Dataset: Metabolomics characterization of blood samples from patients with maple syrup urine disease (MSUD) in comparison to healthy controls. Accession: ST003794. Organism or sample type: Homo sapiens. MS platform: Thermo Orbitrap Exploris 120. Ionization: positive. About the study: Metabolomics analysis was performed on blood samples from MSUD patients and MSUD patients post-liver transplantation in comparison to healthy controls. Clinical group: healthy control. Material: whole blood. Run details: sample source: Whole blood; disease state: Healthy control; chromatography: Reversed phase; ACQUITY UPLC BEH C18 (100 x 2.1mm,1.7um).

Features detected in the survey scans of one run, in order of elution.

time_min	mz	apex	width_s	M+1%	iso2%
0.87	214.5174	1.6e5	4	-	-
0.87	188.1116	1.2e5	1	-	-
0.88	249.6553	6.3e5	1	-	-
0.88	485.0930	5.2e5	1	-	-
0.88	72.9047	4.0e5	2	-	-
0.88	166.0862	1.3e5	5	-	-
0.88	176.9719	1.1e5	2	-	-
0.88	259.0938	7.2e5	2	22	-
0.88	484.2766	6.8e5	2	-	-
0.88	243.1435	5.5e5	2	-	-
0.88	159.0277	5.2e5	4	-	-
0.88	645.1860	4.9e5	2	-	-
0.88	444.1297	4.9e5	1	-	-
0.88	963.2227	4.6e5	1	25	-
0.88	613.1768	4.0e5	2	-	-
0.88	218.7904	3.7e5	2	-	-
0.88	219.1338	2.6e5	2	-	-
0.88	234.5644	2.2e5	2	-	-
0.88	68.4646	2.0e5	2	-	-
0.88	180.6157	2.0e5	2	-	-
0.88	266.1247	1.8e5	2	-	-
0.88	131.0340	1.8e5	2	-	-
0.88	172.0967	1.6e5	2	-	-
0.88	175.0016	1.5e5	2	-	-
0.88	280.1387	1.3e5	2	-	-
0.88	735.1210	1.1e5	4	-	-
0.89	282.1195	1.5e6	2	14	-
0.89	77.0231	1.4e6	2	-	-
0.89	104.0531	1.4e6	2	-	-
0.89	68.3532	1.1e6	2	-	-
0.89	138.0429	9.0e5	2	-	-
0.89	84.0439	8.9e5	2	-	-
0.89	290.0803	8.6e5	2	-	-
0.89	76.0211	8.1e5	2	-	-
0.89	162.0219	7.8e5	2	-	-
0.89	922.2595	6.1e5	1	27	-
0.89	291.0642	6.0e5	2	-	-
0.89	182.5279	5.2e5	2	-	-
0.89	199.1132	4.2e5	2	-	-
0.89	231.1394	3.9e5	2	-	-
